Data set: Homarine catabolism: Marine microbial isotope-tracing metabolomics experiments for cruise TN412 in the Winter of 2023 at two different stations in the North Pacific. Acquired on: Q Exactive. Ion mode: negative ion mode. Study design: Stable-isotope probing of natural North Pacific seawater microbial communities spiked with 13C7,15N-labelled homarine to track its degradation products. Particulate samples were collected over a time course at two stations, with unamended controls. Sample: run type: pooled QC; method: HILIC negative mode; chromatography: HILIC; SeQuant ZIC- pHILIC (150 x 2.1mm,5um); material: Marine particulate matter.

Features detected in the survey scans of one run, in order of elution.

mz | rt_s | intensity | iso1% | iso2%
61.002 | 935 | 1.6e5 | - | -
199.062 | 935 | 4.7e4 | - | -
116.927 | 939 | 1.6e5 | - | -
132.983 | 940 | 4.3e5 | - | -
76.990 | 940 | 4.2e5 | - | -
176.932 | 940 | 7.0e4 | - | -
194.930 | 941 | 1.3e5 | - | -
252.921 | 944 | 7.2e4 | - | -
268.899 | 944 | 4.5e4 | - | -
94.040 | 947 | 4.7e4 | - | -
140.965 | 948 | 1.5e5 | - | -
100.985 | 948 | 1.3e5 | - | -
119.060 | 948 | 1.2e5 | - | -
224.094 | 948 | 4.9e4 | - | -
98.966 | 948 | 4.8e4 | - | -
192.077 | 948 | 4.6e4 | - | -
152.046 | 951 | 1.2e5 | - | -
85.003 | 951 | 4.7e4 | - | -
117.020 | 952 | 1.2e5 | - | -
140.046 | 952 | 1.1e5 | - | -
100.003 | 952 | 6.6e4 | - | -
185.046 | 953 | 5.6e4 | - | -
100.039 | 954 | 9.8e4 | - | -
141.066 | 954 | 4.4e4 | - | -
61.001 | 955 | 2.0e5 | - | -
119.048 | 955 | 4.7e4 | - | -
146.046 | 955 | 4.7e4 | - | -
175.024 | 956 | 1.1e5 | - | -
220.084 | 956 | 4.8e4 | - | -
152.082 | 956 | 4.7e4 | - | -
237.089 | 958 | 6.5e4 | - | -
170.072 | 958 | 4.2e4 | - | -
207.088 | 958 | 4.2e4 | - | -
115.050 | 959 | 5.0e4 | - | -
61.017 | 960 | 2.3e5 | - | -
104.024 | 960 | 1.2e5 | - | -
139.050 | 960 | 1.1e5 | - | -
117.020 | 960 | 1.0e5 | - | -
112.039 | 960 | 9.2e4 | - | -
94.040 | 960 | 7.3e4 | - | -
230.105 | 960 | 6.5e4 | - | -
153.030 | 960 | 4.9e4 | - | -
134.054 | 960 | 4.5e4 | - | -
108.032 | 960 | 4.4e4 | - | -
200.094 | 963 | 1.1e5 | - | -
239.105 | 963 | 5.7e4 | - | -
135.944 | 964 | 1.9e5 | - | -
143.035 | 964 | 8.3e4 | - | -
61.027 | 964 | 6.6e4 | - | -
144.019 | 964 | 5.0e4 | - | -
218.105 | 964 | 4.4e4 | - | -
120.019 | 965 | 1.4e5 | - | -
126.030 | 965 | 6.6e4 | - | -
149.082 | 965 | 5.5e4 | - | -
119.043 | 965 | 5.5e4 | - | -
215.094 | 965 | 4.9e4 | - | -
164.065 | 965 | 4.7e4 | - | -
242.105 | 965 | 4.4e4 | - | -
131.060 | 965 | 4.3e4 | - | -
110.071 | 965 | 4.3e4 | - | -
160.062 | 966 | 1.1e5 | - | -
168.041 | 966 | 5.0e4 | - | -
64.005 | 966 | 4.6e4 | - | -
99.019 | 967 | 2.6e5 | - | -
160.051 | 967 | 2.3e5 | - | -
75.008 | 967 | 1.9e5 | - | -
61.002 | 967 | 1.1e5 | - | -
93.045 | 967 | 7.0e4 | - | -
141.030 | 967 | 5.9e4 | - | -
85.003 | 967 | 5.3e4 | - | -
139.062 | 967 | 5.3e4 | - | -
168.077 | 967 | 4.6e4 | - | -
151.070 | 967 | 4.2e4 | - | -
108.019 | 968 | 3.9e5 | - | -
121.040 | 968 | 3.5e5 | - | -
111.055 | 968 | 3.2e5 | - | -
186.078 | 968 | 2.7e5 | - | -
116.024 | 968 | 2.5e5 | - | -
73.016 | 968 | 2.3e5 | - | -
96.056 | 968 | 1.9e5 | - | -
108.056 | 968 | 1.4e5 | - | -
76.003 | 968 | 1.4e5 | - | -
96.008 | 968 | 1.3e5 | - | -
165.077 | 968 | 1.2e5 | - | -
92.032 | 968 | 1.0e5 | - | -
97.003 | 968 | 8.2e4 | - | -
211.074 | 968 | 6.4e4 | - | -
146.046 | 968 | 6.4e4 | - | -
96.044 | 968 | 5.9e4 | - | -
69.016 | 968 | 5.3e4 | - | -
101.035 | 968 | 5.0e4 | - | -
226.073 | 968 | 4.9e4 | - | -
178.073 | 968 | 4.6e4 | - | -
237.124 | 968 | 4.4e4 | - | -
103.029 | 968 | 4.3e4 | - | -
191.093 | 969 | 9.3e4 | - | -
121.059 | 969 | 6.0e4 | - | -
158.055 | 969 | 5.6e4 | - | -
156.041 | 969 | 4.7e4 | - | -
219.088 | 969 | 4.7e4 | - | -
188.082 | 969 | 4.4e4 | - | -
119.060 | 970 | 1.5e5 | - | -
201.078 | 970 | 1.3e5 | - | -
214.081 | 970 | 1.2e5 | - | -
185.083 | 970 | 9.9e4 | - | -
117.091 | 970 | 5.9e4 | - | -
96.976 | 970 | 5.2e4 | - | -
61.996 | 971 | 3.9e5 | - | -
66.017 | 971 | 6.7e4 | - | -
255.100 | 971 | 5.4e4 | - | -
222.930 | 971 | 4.8e4 | - | -
112.998 | 971 | 4.5e4 | - | -
153.066 | 971 | 4.5e4 | - | -
61.115 | 972 | 1.6e5 | - | -
196.062 | 972 | 9.4e4 | - | -
158.035 | 972 | 8.3e4 | - | -
253.085 | 972 | 5.2e4 | - | -
230.068 | 972 | 4.6e4 | - | -
138.019 | 974 | 5.6e4 | - | -
239.105 | 974 | 5.3e4 | - | -
129.030 | 974 | 5.2e4 | - | -
71.013 | 974 | 5.0e4 | - | -
67.029 | 975 | 2.7e5 | - | -
79.029 | 975 | 1.4e5 | - | -
94.004 | 975 | 1.3e5 | - | -
158.072 | 975 | 9.0e4 | - | -
61.027 | 975 | 8.0e4 | - | -
225.089 | 975 | 7.5e4 | - | -
172.051 | 975 | 5.9e4 | - | -
192.089 | 975 | 5.4e4 | - | -
192.077 | 975 | 4.6e4 | - | -
61.017 | 976 | 2.8e5 | - | -
114.019 | 976 | 1.4e5 | - | -
150.030 | 976 | 1.4e5 | - | -
169.051 | 976 | 9.5e4 | - | -
149.035 | 976 | 6.6e4 | - | -
172.070 | 976 | 5.2e4 | - | -
123.019 | 977 | 1.3e5 | - | -
174.078 | 977 | 1.1e5 | - | -
213.089 | 977 | 7.9e4 | - | -
199.073 | 977 | 6.1e4 | - | -
61.005 | 977 | 4.4e4 | - | -
121.028 | 978 | 7.5e4 | - | -
234.872 | 978 | 5.7e4 | - | -
61.996 | 979 | 3.4e5 | - | -
162.893 | 979 | 6.2e4 | - | -
165.041 | 980 | 6.4e4 | - | -
155.045 | 980 | 4.8e4 | - | -
236.870 | 981 | 5.3e4 | - | -
78.918 | 981 | 5.0e4 | - | -
167.057 | 982 | 5.8e4 | - | -
240.871 | 983 | 1.0e5 | - | -
237.871 | 983 | 8.9e4 | - | -
238.870 | 983 | 8.1e4 | - | -
239.871 | 983 | 4.7e4 | - | -
135.982 | 983 | 4.5e4 | - | -
61.017 | 984 | 3.2e5 | - | -
117.091 | 985 | 6.7e4 | - | -
263.912 | 985 | 5.2e4 | - | -
198.956 | 985 | 5.4e4 | - | -
61.002 | 987 | 1.4e5 | - | -
76.990 | 989 | 4.4e5 | - | -
119.035 | 990 | 6.3e4 | - | -
182.047 | 990 | 4.9e4 | - | -
144.056 | 994 | 2.3e5 | - | -
174.078 | 994 | 8.9e4 | - | -
102.055 | 994 | 4.7e4 | - | -
160.070 | 994 | 4.5e4 | - | -
134.960 | 994 | 4.4e4 | - | -
187.062 | 995 | 2.1e5 | - | -
147.056 | 995 | 7.1e4 | - | -
158.054 | 995 | 4.7e4 | - | -
153.030 | 995 | 4.6e4 | - | -
61.017 | 996 | 1.7e5 | - | -
188.057 | 996 | 1.1e5 | - | -
225.089 | 996 | 8.5e4 | - | -
232.084 | 996 | 5.7e4 | - | -
176.065 | 996 | 4.4e4 | - | -
122.054 | 997 | 4.2e4 | - | -
146.046 | 998 | 4.8e4 | - | -
61.001 | 999 | 3.6e5 | - | -
158.046 | 999 | 1.1e5 | - | -
162.030 | 999 | 6.5e4 | - | -
131.043 | 999 | 6.1e4 | - | -
61.005 | 999 | 4.9e4 | - | -
215.010 | 999 | 4.2e4 | - | -
155.045 | 999 | 4.2e4 | - | -
108.044 | 999 | 5.3e4 | - | -
89.023 | 999 | 4.6e4 | - | -
61.996 | 1000 | 4.4e5 | - | -
214.081 | 1001 | 1.1e5 | - | -
99.055 | 1001 | 6.6e4 | - | -
83.032 | 1001 | 5.7e4 | - | -
203.057 | 1001 | 5.5e4 | - | -
109.003 | 1001 | 5.2e4 | - | -
85.003 | 1003 | 6.3e4 | - | -
218.068 | 1003 | 5.7e4 | - | -
127.050 | 1004 | 1.3e5 | - | -
104.024 | 1004 | 1.2e5 | - | -
151.062 | 1004 | 9.8e4 | - | -
